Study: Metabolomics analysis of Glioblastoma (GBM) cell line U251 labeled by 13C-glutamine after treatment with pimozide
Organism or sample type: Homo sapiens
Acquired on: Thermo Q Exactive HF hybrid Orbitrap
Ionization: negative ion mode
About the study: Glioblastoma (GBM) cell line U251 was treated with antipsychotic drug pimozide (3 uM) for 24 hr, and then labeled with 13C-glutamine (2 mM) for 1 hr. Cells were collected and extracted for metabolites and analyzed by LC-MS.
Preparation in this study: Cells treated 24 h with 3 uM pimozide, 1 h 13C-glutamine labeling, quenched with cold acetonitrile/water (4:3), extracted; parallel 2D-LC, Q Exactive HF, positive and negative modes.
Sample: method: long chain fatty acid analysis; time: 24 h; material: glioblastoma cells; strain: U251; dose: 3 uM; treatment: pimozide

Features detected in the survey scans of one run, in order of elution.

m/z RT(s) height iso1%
696.219 632 1.0e5 -
241.181 633 2.9e5 16
699.383 633 3.4e5 -
695.217 633 2.2e5 -
666.364 633 1.4e5 -
617.276 633 6.6e5 35
730.315 633 3.5e5 57
605.366 633 2.9e5 -
314.216 633 1.9e5 -
485.271 633 1.8e5 26
693.385 633 1.7e5 39
455.185 633 1.5e5 -
600.388 633 1.3e5 -
498.171 633 3.8e5 -
509.334 633 3.5e5 33
386.238 633 1.3e5 -
355.261 633 6.3e5 19
495.318 633 3.5e5 27
581.183 633 2.4e5 38
530.252 633 9.4e4 -
324.254 634 9.8e4 -
395.329 634 9.1e4 -
370.260 634 3.5e5 -
384.276 634 2.0e5 -
535.314 634 9.3e4 -
555.350 634 2.2e5 25
697.050 634 9.2e4 -
499.165 635 1.5e5 -
584.294 635 6.7e5 -
720.218 635 5.9e5 -
249.079 635 3.1e5 28
461.223 635 1.6e5 -
286.944 635 1.4e5 -
668.194 635 1.7e5 -
216.854 635 1.7e5 -
288.941 635 1.3e5 -
701.294 635 5.4e5 34
687.278 635 4.6e5 32
267.197 635 3.4e5 18
721.218 635 2.3e5 -
585.295 635 1.5e5 -
324.190 635 1.3e5 -
449.135 635 1.0e5 -
421.281 635 9.1e4 -
360.222 636 7.0e5 21
636.390 636 2.8e5 38
628.363 636 6.0e5 38
374.140 636 6.0e5 27
590.251 636 3.4e5 36
405.230 636 1.1e5 -
501.277 636 9.0e4 -
285.244 637 1.9e5 -
263.165 637 1.3e5 -
184.957 637 1.1e5 -
317.089 637 4.6e5 -
464.280 637 1.3e5 -
558.283 637 1.1e5 -
185.120 637 1.0e5 -
581.183 637 1.0e5 -
534.282 638 3.8e5 -
505.258 638 3.4e5 26
283.228 638 1.2e5 -
552.204 638 6.2e5 37
550.336 638 9.9e4 -
584.396 638 1.1e5 -
502.294 638 3.5e5 31
743.214 638 1.3e5 42
582.284 639 3.0e5 -
476.279 639 1.7e5 -
598.374 639 1.0e5 -
592.266 639 1.4e5 45
522.274 639 1.0e5 -
549.328 639 6.8e5 28
197.155 639 5.0e5 14
345.187 639 1.3e5 -
398.291 639 1.0e5 -
535.314 639 6.4e5 32
553.368 639 2.5e5 -
567.384 639 1.8e5 -
622.340 640 4.3e5 40
608.319 640 2.6e5 32
636.349 640 2.5e5 -
359.244 640 1.1e5 -
532.305 640 9.9e4 -
614.267 640 9.7e4 -
455.014 640 9.7e4 -
468.333 640 9.0e4 -
774.499 640 1.1e5 -
612.262 640 7.0e5 -
280.167 641 1.9e5 -
585.361 641 1.4e5 -
410.347 641 1.6e5 -
209.155 641 9.3e4 -
196.026 641 9.3e4 -
591.347 641 9.0e4 -
584.358 642 4.1e5 -
581.310 642 1.3e5 -
777.320 642 2.4e5 62
604.363 642 1.6e5 22
526.830 642 9.2e4 -
212.655 642 9.2e4 -
744.917 642 8.7e4 -
743.414 642 3.5e5 46
643.039 642 9.2e4 -
590.347 643 1.8e5 -
651.028 643 1.7e5 -
579.025 643 9.7e4 -
502.149 643 2.9e5 34
360.222 643 1.3e5 -
693.034 643 1.3e5 -
269.176 643 1.0e5 -
495.746 643 6.9e5 25
743.916 643 2.9e5 -
613.266 643 2.7e5 -
530.302 643 2.4e5 -
584.297 643 2.2e5 -
293.212 643 1.9e5 -
478.257 643 1.3e5 -
505.256 643 1.2e5 -
597.299 643 2.1e5 -
578.346 643 2.0e5 24
733.032 643 1.1e5 -
747.045 643 1.1e5 -
683.034 643 1.4e5 -
669.018 643 1.3e5 -
697.050 643 1.1e5 -
711.027 644 1.0e5 -
633.038 644 1.2e5 -
637.012 644 1.3e5 -
679.019 644 9.1e4 -
619.022 644 1.4e5 -
241.072 644 1.1e5 -
249.078 644 2.4e5 -
608.316 644 1.7e5 -
715.039 644 1.2e5 -
695.033 644 9.1e4 -
451.247 645 2.5e5 -
447.295 645 9.7e4 -
296.231 645 1.7e5 -
499.167 645 1.1e5 -
549.329 645 9.6e4 -
500.278 645 1.1e5 -
665.043 645 1.0e5 -
455.014 645 9.2e4 -
671.215 646 7.1e5 42
653.292 646 2.8e5 34
721.231 646 2.6e5 48
639.277 646 2.4e5 18
291.161 646 1.7e5 -
460.284 646 1.7e5 -
494.253 646 1.4e5 -
575.302 646 1.1e5 -
473.003 646 9.1e4 -
596.194 646 5.0e5 34
448.248 646 1.6e5 -
330.265 646 1.3e5 -
605.005 646 9.8e4 -
278.185 646 1.9e5 -
316.249 646 1.6e5 -
433.281 646 9.7e4 -
469.028 646 9.3e4 -
297.244 646 1.1e5 -
281.212 646 9.6e4 -
510.276 646 8.7e4 -
351.184 647 1.3e5 -
197.155 647 1.0e5 -
216.854 647 9.7e4 -
637.393 647 1.0e5 -
469.257 647 1.7e5 -
538.344 647 1.0e5 -
636.394 647 2.0e5 -
703.310 647 1.3e5 -
466.294 648 9.0e4 -
199.171 648 5.2e5 13
511.350 648 4.6e5 -
451.151 648 3.3e5 27
506.092 648 2.9e5 34
186.114 648 1.0e5 -
185.082 648 9.4e4 -
249.978 648 9.3e4 -
604.363 648 1.0e5 -
590.348 648 1.1e5 -
234.976 648 1.5e5 -
512.354 648 1.5e5 -
265.148 648 1.1e5 -
323.169 648 1.6e5 -
358.260 648 1.2e5 -
328.250 649 1.1e5 -
560.297 649 1.0e5 23
291.200 649 2.4e5 23
297.153 649 9.0e4 -
689.294 649 8.7e4 -
493.305 649 2.5e5 -
285.244 649 1.1e5 -
719.217 649 8.8e4 48
329.155 649 3.9e5 25
375.161 649 2.2e5 -
378.232 649 2.1e5 -
475.331 649 9.6e4 -
405.207 650 3.1e5 31
256.236 650 1.4e5 18
287.223 650 8.6e4 -
458.349 650 3.9e5 -
549.329 650 1.4e5 -
444.333 650 6.5e5 29
391.192 650 2.5e5 -
534.284 650 1.8e5 -
398.328 650 1.2e5 -
404.248 650 8.9e4 -
459.352 650 1.1e5 -
313.164 651 1.3e5 -
693.033 651 8.8e4 -
498.171 651 2.3e5 -
535.316 651 1.9e5 -
249.150 651 1.6e5 -
633.306 651 2.7e5 -
648.352 651 2.0e5 -
339.182 651 1.2e5 -
697.051 651 1.0e5 -
727.039 651 9.6e4 -
551.031 651 9.6e4 -
713.027 651 9.5e4 -
212.660 651 9.0e4 -
701.029 652 1.4e5 -
662.368 652 1.0e5 -
511.287 652 3.9e5 -
506.326 652 2.0e5 -
569.356 652 1.2e5 -
741.049 652 1.1e5 -
607.200 652 3.0e5 39
638.277 652 2.8e5 -
508.754 652 1.3e5 -
513.294 652 1.1e5 -
505.301 652 1.1e5 -
556.316 652 9.9e4 -
563.347 652 5.1e5 36
430.227 652 2.8e5 -
448.284 652 1.2e5 -
637.012 652 1.2e5 -
733.028 652 1.1e5 -
222.158 652 4.9e5 -
194.989 652 1.1e5 -
610.370 652 1.1e5 -
516.264 652 9.7e4 -
515.762 652 8.9e4 -
663.026 652 1.1e5 -
441.927 652 9.7e4 -
661.023 653 1.1e5 -
615.316 653 1.3e5 -
283.842 653 1.7e5 -
491.360 653 1.2e5 -
668.329 653 7.1e5 40
359.244 653 1.4e5 -
715.038 653 1.3e5 -
586.308 653 2.2e5 -
293.213 653 1.2e5 -
511.184 653 4.6e5 33
480.344 653 1.8e5 -
622.371 653 1.8e5 -
788.479 653 1.5e5 -
502.294 654 6.4e5 26
713.397 654 4.8e5 32
493.350 654 1.6e5 -
438.300 654 1.3e5 -
264.992 654 1.2e5 -
578.219 654 2.6e5 51
466.331 654 2.2e5 -
479.333 654 1.7e5 -
503.151 654 1.5e5 -
404.151 654 2.1e5 -
348.105 654 1.6e5 -
711.025 654 1.3e5 -
256.087 654 1.9e5 -
601.315 654 1.5e5 -
669.015 654 1.4e5 -
435.525 654 1.4e5 -
666.298 654 1.1e5 -
506.090 654 5.9e5 42
451.152 654 7.1e5 26
777.322 654 6.9e5 56
679.310 654 4.0e5 38
714.345 654 3.3e5 56
631.199 654 2.6e5 49
502.149 655 4.6e5 -
291.161 655 1.9e5 -
764.350 655 1.6e5 78
701.341 655 1.2e5 -
264.992 655 1.2e5 -
665.294 655 3.0e5 -
750.334 655 2.3e5 -
525.293 655 4.9e5 -
495.273 655 4.7e5 -
319.195 655 1.7e5 -
556.278 655 2.3e5 -
751.340 655 1.3e5 -
515.761 656 1.7e5 -
460.283 656 1.7e5 -
561.273 656 1.2e5 -
212.661 656 1.3e5 -
639.279 656 1.9e5 -
647.312 656 1.9e5 -
402.359 656 1.9e5 -
212.656 656 1.2e5 -
533.286 657 3.2e5 -
506.326 657 4.4e5 30
634.335 657 1.5e5 -
234.150 657 1.1e5 -
638.277 657 3.9e5 -
662.367 657 1.5e5 -
591.351 657 3.2e5 -
648.353 657 2.8e5 33
474.264 657 2.7e5 35
610.373 657 1.7e5 -
485.216 657 1.7e5 -
477.262 657 4.4e5 -
556.318 657 1.3e5 -
516.264 657 1.2e5 -
493.257 657 1.1e5 -
503.262 657 1.1e5 -
526.294 657 6.5e5 33
630.342 657 3.7e5 36
388.344 657 2.1e5 19
433.142 657 1.1e5 -
654.344 658 1.2e5 -
616.328 658 4.9e5 33
511.351 658 1.3e5 -
284.999 658 1.0e5 -
640.327 658 1.5e5 -
438.300 658 2.7e5 -
584.356 658 2.5e5 37
478.331 658 7.2e5 31
492.345 658 5.5e5 35
285.244 658 1.5e5 -
407.219 658 9.9e4 -
577.188 658 9.6e4 -
579.020 658 8.8e4 -
327.180 659 3.8e5 -
293.212 659 1.6e5 -
323.168 659 1.3e5 -
622.210 659 6.8e5 42
436.284 659 6.3e5 24
340.249 659 3.3e5 27
435.252 659 1.5e5 -
592.266 659 1.0e5 -
476.346 659 1.6e5 -
319.228 659 1.2e5 -
512.185 659 1.0e5 -
635.218 659 9.0e4 -
460.549 659 9.0e4 -
461.327 659 4.6e5 38
475.343 660 4.6e5 -
298.247 660 2.4e5 -
329.156 660 1.5e5 -
538.278 660 1.1e5 -
328.184 660 9.6e4 -
628.365 660 1.8e5 -
276.992 660 1.1e5 -
291.200 660 1.1e5 -
614.347 660 2.2e5 41
194.297 660 9.2e4 -
337.203 660 9.1e4 -
502.294 661 6.5e5 27
700.332 661 9.2e4 -
399.008 661 9.2e4 -
267.197 661 3.7e5 21
383.208 661 1.4e5 -
523.350 661 5.9e5 23
385.260 661 3.0e5 29
794.527 661 1.6e5 -
622.371 661 1.3e5 -
466.330 661 4.1e5 29
741.058 661 2.2e5 -
570.376 661 1.4e5 -
344.174 662 1.2e5 -
608.356 662 2.7e5 33
529.359 662 1.4e5 -
765.578 662 1.2e5 62
516.322 662 1.2e5 -
343.171 662 4.2e5 -
755.072 662 1.1e5 -
584.300 662 1.1e5 -
662.406 662 3.6e5 -
616.346 662 1.1e5 -
455.014 662 8.8e4 -
286.230 663 1.7e5 -
663.409 663 1.5e5 -
379.157 663 2.6e5 30
637.362 663 1.1e5 53
596.399 663 2.9e5 -
623.351 663 1.6e5 -
314.167 663 2.2e5 -
412.096 663 8.7e4 -
295.227 663 2.3e5 -
298.240 663 9.4e4 -
234.976 663 1.4e5 -
393.172 664 2.5e5 -
291.160 664 1.6e5 -
383.281 664 1.5e5 -
347.219 664 9.5e4 -
610.416 664 9.0e4 -
